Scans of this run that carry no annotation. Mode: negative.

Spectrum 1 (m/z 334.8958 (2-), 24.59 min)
BEGIN PEAKS
mz 56.995 abund 29
mz 59.984 abund 9
mz 77.717 abund 9
mz 77.729 abund 25
mz 77.741 abund 37
mz 77.753 abund 7
mz 77.758 abund 9
mz 77.763 abund 35
mz 77.772 abund 20
mz 77.781 abund 10
mz 121.424 abund 7
mz 121.438 abund 9
mz 121.448 abund 16
mz 121.460 abund 22
mz 121.472 abund 19
mz 121.484 abund 22
mz 121.502 abund 21
mz 121.514 abund 23
mz 121.521 abund 19
mz 121.532 abund 15
mz 188.938 abund 32
mz 193.080 abund 7
mz 210.102 abund 30
mz 226.145 abund 8
mz 294.903 abund 100
mz 312.914 abund 23
mz 323.264 abund 7
mz 334.896 abund 76
END PEAKS

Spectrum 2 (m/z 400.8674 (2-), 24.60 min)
BEGIN PEAKS
mz 56.995 abund 27
mz 77.717 abund 14
mz 77.727 abund 18
mz 77.732 abund 26
mz 77.742 abund 52
mz 77.752 abund 13
mz 77.764 abund 56
mz 77.771 abund 21
mz 77.776 abund 22
mz 121.416 abund 14
mz 121.426 abund 13
mz 121.446 abund 30
mz 121.465 abund 70
mz 121.484 abund 36
mz 121.509 abund 71
mz 121.517 abund 21
mz 121.532 abund 31
mz 137.060 abund 11
mz 153.374 abund 11
mz 160.013 abund 13
mz 188.939 abund 27
mz 197.698 abund 14
mz 210.090 abund 59
mz 242.106 abund 12
mz 294.904 abund 59
mz 301.859 abund 14
mz 312.912 abund 11
mz 400.867 abund 100
END PEAKS

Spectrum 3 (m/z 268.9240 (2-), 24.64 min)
BEGIN PEAKS
mz 56.995 abund 22
mz 59.984 abund 9
mz 77.698 abund 2
mz 77.717 abund 3
mz 77.732 abund 4
mz 77.743 abund 8
mz 77.749 abund 3
mz 77.753 abund 3
mz 77.762 abund 8
mz 77.767 abund 3
mz 77.770 abund 2
mz 77.775 abund 8
mz 77.782 abund 2
mz 121.444 abund 6
mz 121.464 abund 12
mz 121.475 abund 3
mz 121.485 abund 7
mz 121.495 abund 4
mz 121.510 abund 13
mz 121.527 abund 3
mz 121.536 abund 4
mz 188.939 abund 68
mz 206.949 abund 11
mz 215.082 abund 3
mz 228.931 abund 100
mz 229.000 abund 3
mz 268.924 abund 9
mz 272.921 abund 6
END PEAKS

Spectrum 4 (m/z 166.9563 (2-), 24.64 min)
BEGIN PEAKS
mz 50.549 abund 17
mz 52.066 abund 17
mz 70.948 abund 16
mz 70.984 abund 19
mz 77.718 abund 32
mz 77.724 abund 18
mz 77.729 abund 61
mz 77.740 abund 96
mz 77.751 abund 25
mz 77.759 abund 50
mz 77.765 abund 65
mz 77.769 abund 31
mz 77.773 abund 43
mz 77.782 abund 20
mz 77.797 abund 25
mz 93.466 abund 23
mz 116.932 abund 17
mz 121.436 abund 37
mz 121.446 abund 57
mz 121.457 abund 42
mz 121.468 abund 100
mz 121.490 abund 86
mz 121.497 abund 29
mz 121.506 abund 88
mz 121.523 abund 49
mz 121.532 abund 57
mz 142.528 abund 18
mz 152.051 abund 17
END PEAKS

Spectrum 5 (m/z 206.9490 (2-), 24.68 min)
BEGIN PEAKS
mz 77.718 abund 34
mz 77.728 abund 32
mz 77.733 abund 61
mz 77.742 abund 93
mz 77.747 abund 33
mz 77.752 abund 27
mz 77.756 abund 30
mz 77.764 abund 100
mz 77.768 abund 43
mz 77.775 abund 74
mz 77.780 abund 39
mz 77.787 abund 19
mz 121.426 abund 22
mz 121.445 abund 56
mz 121.455 abund 25
mz 121.463 abund 88
mz 121.474 abund 48
mz 121.492 abund 57
mz 121.500 abund 66
mz 121.504 abund 66
mz 121.515 abund 68
mz 121.523 abund 37
mz 121.528 abund 48
mz 121.538 abund 38
mz 165.097 abund 18
mz 188.939 abund 44
mz 213.434 abund 22
mz 213.454 abund 42
END PEAKS

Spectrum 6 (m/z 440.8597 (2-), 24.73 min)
BEGIN PEAKS
mz 54.009 abund 2
mz 56.995 abund 22
mz 59.984 abund 5
mz 77.718 abund 4
mz 77.732 abund 8
mz 77.740 abund 10
mz 77.746 abund 5
mz 77.754 abund 6
mz 77.761 abund 5
mz 77.766 abund 14
mz 77.772 abund 4
mz 77.777 abund 8
mz 93.475 abund 4
mz 107.838 abund 3
mz 121.428 abund 3
mz 121.446 abund 8
mz 121.463 abund 8
mz 121.473 abund 4
mz 121.491 abund 14
mz 121.503 abund 5
mz 121.512 abund 17
mz 121.535 abund 9
mz 147.997 abund 3
mz 184.811 abund 2
mz 188.938 abund 32
mz 294.904 abund 14
mz 400.867 abund 100
mz 440.860 abund 36
END PEAKS

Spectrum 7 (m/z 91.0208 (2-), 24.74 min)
BEGIN PEAKS
mz 59.966 abund 15
mz 74.990 abund 100
mz 75.961 abund 6
mz 77.717 abund 2
mz 77.730 abund 5
mz 77.739 abund 8
mz 77.744 abund 3
mz 77.764 abund 8
mz 77.775 abund 5
mz 91.021 abund 10
mz 93.000 abund 73
mz 93.471 abund 2
END PEAKS

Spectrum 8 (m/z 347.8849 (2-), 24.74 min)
BEGIN PEAKS
mz 56.995 abund 27
mz 59.984 abund 21
mz 77.719 abund 16
mz 77.729 abund 31
mz 77.740 abund 49
mz 77.751 abund 11
mz 77.759 abund 15
mz 77.763 abund 48
mz 77.771 abund 16
mz 77.776 abund 15
mz 77.785 abund 14
mz 121.421 abund 15
mz 121.441 abund 30
mz 121.461 abund 40
mz 121.472 abund 21
mz 121.482 abund 18
mz 121.500 abund 21
mz 121.508 abund 58
mz 121.523 abund 21
mz 121.532 abund 19
mz 188.939 abund 100
mz 206.948 abund 12
mz 210.426 abund 16
mz 210.451 abund 36
mz 294.902 abund 58
mz 347.885 abund 22
mz 400.868 abund 59
mz 485.942 abund 28
END PEAKS

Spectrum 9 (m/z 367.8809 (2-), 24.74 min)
BEGIN PEAKS
mz 56.995 abund 20
mz 77.720 abund 22
mz 77.727 abund 31
mz 77.739 abund 49
mz 77.744 abund 24
mz 77.752 abund 27
mz 77.761 abund 55
mz 77.766 abund 23
mz 77.770 abund 25
mz 77.776 abund 40
mz 77.780 abund 15
mz 121.440 abund 17
mz 121.448 abund 17
mz 121.461 abund 56
mz 121.472 abund 19
mz 121.486 abund 50
mz 121.504 abund 42
mz 121.514 abund 27
mz 121.523 abund 22
mz 121.533 abund 29
mz 188.938 abund 100
mz 210.438 abund 70
mz 294.904 abund 51
mz 334.896 abund 24
mz 347.886 abund 21
mz 367.886 abund 18
mz 400.869 abund 50
mz 485.916 abund 21
END PEAKS

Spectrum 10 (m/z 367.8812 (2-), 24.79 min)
BEGIN PEAKS
mz 56.994 abund 27
mz 77.718 abund 17
mz 77.729 abund 26
mz 77.739 abund 38
mz 77.749 abund 14
mz 77.754 abund 13
mz 77.762 abund 38
mz 77.767 abund 23
mz 77.775 abund 19
mz 77.780 abund 10
mz 121.447 abund 13
mz 121.465 abund 52
mz 121.486 abund 36
mz 121.496 abund 22
mz 121.510 abund 40
mz 121.520 abund 17
mz 121.535 abund 10
mz 188.939 abund 100
mz 206.949 abund 11
mz 209.293 abund 60
mz 228.931 abund 16
mz 294.903 abund 48
mz 334.898 abund 36
mz 347.886 abund 17
mz 367.881 abund 17
mz 400.867 abund 64
mz 485.758 abund 10
mz 485.921 abund 19
END PEAKS

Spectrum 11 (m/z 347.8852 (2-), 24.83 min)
BEGIN PEAKS
mz 56.995 abund 31
mz 59.984 abund 18
mz 65.806 abund 4
mz 77.716 abund 7
mz 77.720 abund 6
mz 77.726 abund 11
mz 77.737 abund 12
mz 77.742 abund 12
mz 77.756 abund 4
mz 77.761 abund 19
mz 77.770 abund 11
mz 77.775 abund 17
mz 121.421 abund 5
mz 121.442 abund 13
mz 121.464 abund 26
mz 121.486 abund 19
mz 121.500 abund 9
mz 121.511 abund 22
mz 121.526 abund 8
mz 121.536 abund 5
mz 162.959 abund 5
mz 179.501 abund 4
mz 188.938 abund 100
mz 206.949 abund 18
mz 215.299 abund 8
mz 294.903 abund 69
mz 312.912 abund 13
mz 347.884 abund 17
END PEAKS

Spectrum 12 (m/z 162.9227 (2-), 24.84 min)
BEGIN PEAKS
mz 56.995 abund 81
mz 59.984 abund 6
mz 60.992 abund 5
mz 77.740 abund 2
mz 121.462 abund 2
mz 121.489 abund 2
mz 121.511 abund 3
mz 122.945 abund 2
mz 122.966 abund 100
mz 122.994 abund 2
mz 140.977 abund 14
mz 166.956 abund 18
mz 184.967 abund 4
END PEAKS

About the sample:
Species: Homo sapiens
MS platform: Thermo Q Exactive HF hybrid Orbitrap
Preparation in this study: Lipid extraction (Vorkas method), dried and resolubilized in isopropanol:acetonitrile:water; UPLC-MS/MS on CSH-C18 column, Q Exactive HF, polarity switching, data-dependent Top 10; LipidBlast search.
Run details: material: cultured PDAC cells; treatment: DON (6-diazo-5-oxo-L-norleucine); chromatography: HILIC; WatersTM CSH-C18 (2.1 x100 mm, 1.7 μm)
Data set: Targeting Pancreatic Cancer Metabolic Dependencies through Glutamine Antagonism (Lipidomics-human)
Repository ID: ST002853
